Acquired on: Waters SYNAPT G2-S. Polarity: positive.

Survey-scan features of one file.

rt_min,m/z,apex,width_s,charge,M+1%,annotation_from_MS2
5.09,523.081,5.4e3,25,-,-,
5.09,199.022,5.3e3,16,-,-,
5.09,180.102,4.8e3,21,-,-,
5.09,573.056,4.7e3,21,-,-,
5.09,179.034,4.7e3,21,-,-,
5.09,443.097,3.9e3,25,-,-,
5.09,151.075,3.6e3,16,-,-,
5.09,305.186,3.2e3,36,1,20,
5.09,311.149,2.6e3,31,-,-,
5.09,193.121,2.4e3,20,-,-,
5.09,285.076,2.3e3,25,-,-,
5.22,473.238,2.8e3,12,-,-,
5.28,137.988,3.5e3,218,-,-,
5.28,195.066,3.3e3,28,-,-,
5.34,195.912,4.3e3,89,-,-,
5.34,429.173,2.6e3,12,-,-,
5.42,286.202,1.3e6,13,1,14,
5.42,227.128,4.1e4,13,-,-,
5.42,249.109,6.8e3,13,-,-,
5.55,463.157,1.2e5,13,1,20,C21H28NaO10+
5.55,330.228,6.9e4,28,-,-,
5.55,151.076,4.2e4,13,-,-,
5.55,247.133,1.7e4,13,-,-,
5.55,265.143,6.1e3,28,-,-,
5.55,485.139,5.0e3,25,-,-,
5.55,123.081,3.8e3,28,1,13,
5.55,203.107,2.4e3,25,-,-,
5.61,497.141,1.2e4,16,-,-,
5.61,529.203,5.7e3,23,-,-,
5.61,299.128,4.7e3,16,-,-,
5.75,407.167,4.1e3,25,-,-,
5.81,286.201,2.9e4,15,-,-,
5.81,303.086,1.1e4,12,-,-,
5.81,276.160,4.0e3,25,-,-,
5.88,267.122,2.0e4,24,-,-,
5.88,328.212,2.0e4,12,-,-,
5.88,207.101,5.6e3,17,-,-,
5.88,249.112,4.9e3,20,-,-,
5.94,130.066,5.3e4,25,-,-,
5.94,369.151,1.3e4,17,-,-,
5.94,303.196,4.4e3,20,-,-,
5.94,257.190,3.8e3,29,-,-,
5.94,501.229,3.3e3,29,-,-,
6.02,469.204,3.1e4,22,-,-,
6.02,180.102,1.3e4,17,1,12,
6.02,431.181,1.0e4,20,-,-,
6.02,295.206,1.0e4,20,-,-,
6.02,301.217,5.1e3,29,-,-,
6.02,235.169,4.1e3,22,-,-,
6.02,385.147,3.5e3,13,-,-,
6.02,467.188,3.3e3,29,-,-,
6.02,283.205,2.9e3,52,-,-,
6.02,411.201,2.6e3,22,-,-,
6.08,278.175,1.2e5,29,-,-,
6.08,330.227,1.1e5,13,1,27,
6.08,463.157,1.7e4,13,-,-,
6.08,455.225,1.1e4,17,-,-,
6.08,151.076,8.8e3,17,-,-,
6.08,287.126,6.5e3,25,-,-,
6.08,533.235,4.2e3,29,1,37,
6.08,165.091,3.9e3,17,-,-,
6.08,499.213,3.5e3,20,-,-,
6.08,293.136,3.3e3,17,-,-,
6.08,229.123,2.6e3,54,-,-,
6.08,229.142,2.5e3,17,-,-,
6.08,435.161,2.3e3,49,-,-,
6.08,245.117,2.3e3,17,-,-,
6.16,253.144,8.9e4,16,-,-,
6.16,314.223,7.8e4,20,-,-,
6.16,308.186,3.1e4,16,-,-,
6.16,275.125,2.2e4,24,-,-,
6.16,151.112,8.6e3,17,-,-,
6.16,455.188,5.2e3,32,-,-,
6.22,145.065,9.9e4,17,-,-,
6.22,464.191,9.0e4,24,1,21,
6.22,565.259,3.9e4,17,1,27,
6.22,115.055,2.0e4,20,-,-,
6.22,163.076,1.4e4,17,-,-,
6.22,117.070,8.2e3,17,-,-,
6.22,507.257,7.1e3,20,-,-,
6.22,486.172,6.0e3,29,-,-,
6.22,349.237,5.9e3,29,-,-,
6.22,119.086,5.8e3,17,-,-,
6.22,285.184,5.8e3,34,-,-,
6.22,131.086,4.2e3,34,-,-,
6.22,291.119,3.4e3,25,-,-,
6.22,471.220,2.9e3,20,-,-,
6.22,581.233,2.6e3,29,-,-,
6.22,105.070,2.5e3,58,-,-,
6.28,300.217,6.2e5,20,1,14,
6.28,457.203,9.3e4,16,1,21,
6.28,223.169,1.1e4,20,-,-,
6.28,205.159,6.1e3,16,-,-,
6.28,263.126,5.2e3,20,-,-,
6.28,281.173,4.7e3,25,-,-,
6.28,535.249,3.7e3,49,-,-,
6.28,381.190,3.1e3,44,-,-,
6.28,187.148,3.0e3,49,-,-,
6.36,563.245,6.6e4,12,-,-,C27H40NaO11+
6.36,329.211,3.3e4,12,-,-,
6.36,411.162,1.5e4,17,1,19,
6.36,274.144,8.0e3,29,-,-,
6.36,269.190,5.2e3,32,-,-,
6.36,299.200,5.1e3,25,-,-,
6.36,490.263,4.5e3,17,-,-,
6.36,235.132,4.3e3,17,-,-,
6.36,317.211,3.8e3,29,-,-,
6.36,133.102,3.7e3,41,-,-,
6.36,409.146,3.0e3,25,-,-,
6.42,310.201,2.5e6,13,1,16,
6.42,412.284,2.2e5,17,-,-,
6.42,430.295,1.4e5,24,-,-,glycocholic acid; C26H43NO6 [M+H-2H2O]+
6.42,251.128,5.4e4,17,1,14,
6.42,365.120,3.3e4,17,-,-,
6.42,337.252,2.5e4,17,-,-,
6.42,253.195,1.8e4,17,-,-,
6.42,271.205,1.8e4,17,-,-,
6.42,358.259,1.7e4,17,-,-,
6.42,121.102,1.4e4,17,-,-,
6.42,149.097,1.2e4,20,-,-,
6.42,447.237,1.2e4,41,-,-,
6.42,288.160,1.1e4,37,-,-,
6.42,273.110,1.1e4,37,-,-,
6.42,233.117,5.1e3,25,-,-,
6.42,167.107,4.3e3,22,-,-,
6.42,159.117,3.4e3,54,-,-,
6.42,213.164,3.2e3,17,-,-,
6.42,145.102,3.0e3,49,-,-,
6.42,137.060,2.6e3,29,-,-,
6.42,171.117,2.4e3,17,-,-,
6.50,476.190,8.8e3,32,-,-,
6.50,373.273,7.5e3,17,-,-,
6.50,333.242,5.1e3,17,-,-,
6.50,327.144,2.8e3,12,-,-,
6.56,336.217,7.8e4,20,-,-,
6.56,367.136,5.8e4,17,-,-,
6.56,287.200,4.7e4,17,-,-,C19H27O2+
6.56,413.177,3.7e4,17,1,21,
6.56,199.021,1.4e4,20,-,-,
6.56,549.266,9.4e3,29,1,30,
6.56,353.157,7.0e3,24,-,-,
6.56,191.106,5.0e3,25,-,-,
6.56,237.147,4.8e3,20,-,-,
6.56,389.118,4.6e3,17,-,-,
6.56,354.228,4.1e3,25,-,-,
6.56,509.273,3.1e3,20,-,-,
6.56,172.976,2.7e3,17,-,-,
6.56,251.180,2.5e3,25,-,-,
6.56,349.198,2.5e3,25,-,-,
6.56,481.203,2.3e3,37,-,-,
6.64,302.232,2.4e5,12,-,-,
6.64,135.117,1.3e4,16,-,-,
6.64,177.091,1.1e4,24,-,-,
6.64,347.185,5.5e3,29,-,-,
6.64,400.268,3.9e3,12,-,-,
6.64,237.185,3.3e3,32,-,-,
6.64,293.173,3.1e3,29,-,-,
6.64,163.075,2.9e3,29,-,-,
6.64,107.086,2.6e3,49,-,-,
6.64,247.169,2.6e3,46,-,-,
6.64,245.153,2.6e3,37,-,-,
6.70,313.220,3.9e4,20,-,-,
6.70,451.193,2.3e4,20,-,-,
6.70,356.243,2.2e4,17,1,23,
6.70,439.193,7.0e3,24,-,-,
6.70,217.032,3.7e3,37,-,-,
6.76,204.087,1.4e4,16,-,-,
6.76,138.055,1.3e4,20,-,-,
6.76,344.243,8.8e3,25,-,-,
6.76,437.214,7.2e3,16,-,-,
6.76,607.308,5.5e3,20,-,-,
6.76,126.055,2.8e3,29,-,-,
6.76,279.157,2.6e3,34,-,-,
6.76,477.193,2.5e3,37,-,-,
6.84,314.232,6.4e5,12,1,15,
6.84,355.263,3.6e5,17,1,22,
6.84,373.273,7.0e4,17,1,24,
6.84,255.159,2.4e4,12,-,-,
6.84,337.252,1.9e4,17,-,-,
6.84,589.298,1.2e4,20,-,-,
6.84,213.146,8.4e3,13,-,-,
6.84,453.208,6.8e3,54,-,-,
6.84,277.141,5.2e3,17,-,-,
6.84,490.206,5.2e3,44,-,-,
6.84,326.232,4.8e3,17,-,-,
6.84,121.102,4.7e3,17,-,-,
6.84,217.159,4.4e3,20,-,-,
6.84,213.164,4.2e3,25,-,-,
6.84,241.195,3.2e3,32,-,-,
6.84,151.076,3.1e3,25,-,-,
6.84,173.133,2.6e3,20,-,-,
6.84,175.112,2.4e3,37,-,-,
6.84,147.117,2.3e3,69,-,-,
6.90,358.258,2.4e4,17,1,23,
6.90,219.174,2.1e4,17,-,-,
6.90,357.278,1.8e4,20,1,25,
6.90,591.312,1.1e4,20,1,35,
6.90,412.284,7.5e3,20,-,-,
6.90,391.135,6.6e3,20,-,-,
6.90,453.172,6.4e3,17,-,-,
